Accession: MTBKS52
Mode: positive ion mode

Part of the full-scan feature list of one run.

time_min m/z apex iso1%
17.81 486.833 2.6e2 -
17.82 149.959 3.6e2 -
17.82 151.957 2.1e2 -
17.82 302.905 1.4e2 -
17.82 190.990 8.2e1 -
17.83 115.971 1.2e2 -
17.83 137.975 6.5e1 -
17.83 303.897 1.2e2 -
17.83 420.805 4.8e1 -
17.84 241.890 4.7e2 -
17.84 282.920 1.2e2 -
17.84 165.991 8.8e1 -
17.87 253.918 4.6e1 -
17.88 213.898 8.9e1 -
17.88 172.963 1.3e2 -
17.89 133.934 5.0e1 -
17.90 131.935 6.0e1 -
17.91 303.893 9.5e1 -
17.92 182.990 2.5e2 -
17.92 270.902 5.5e1 -
17.93 201.016 1.1e2 -
17.94 158.967 3.0e2 -
17.94 128.957 1.5e2 -
17.94 303.898 8.0e1 -
17.94 304.900 5.1e1 -
17.95 110.022 2.3e2 -
17.95 453.800 6.1e1 -
17.95 185.991 5.3e1 -
17.95 149.960 5.1e1 -
17.96 111.982 1.1e2 -
17.96 147.974 6.4e1 -
17.99 159.975 7.8e1 -
17.99 154.999 2.3e2 -
17.99 408.798 9.6e1 -
18.00 259.901 5.0e1 -
18.01 169.984 4.8e1 -
18.03 141.960 7.6e2 -
18.03 130.972 1.8e2 -
18.03 287.899 1.4e2 -
18.04 142.968 9.2e1 -
18.04 363.799 8.5e1 -
18.04 275.894 6.2e1 -
18.05 113.965 6.1e2 -
18.05 258.895 1.8e2 29
18.07 480.726 4.5e1 -
18.09 114.973 8.2e1 -
18.10 363.804 8.0e1 -
18.10 111.976 7.9e1 -
18.11 259.901 4.9e1 -
18.13 246.872 1.9e2 -
18.13 139.973 8.1e1 -
18.19 159.976 5.7e1 -
18.20 142.970 7.5e1 -
18.22 139.970 7.6e1 -
18.43 158.967 7.8e1 -
18.44 142.968 5.3e1 -
18.44 128.956 4.9e1 -
18.59 158.970 6.7e1 -
18.74 118.948 5.7e1 -
19.18 158.972 4.8e1 -
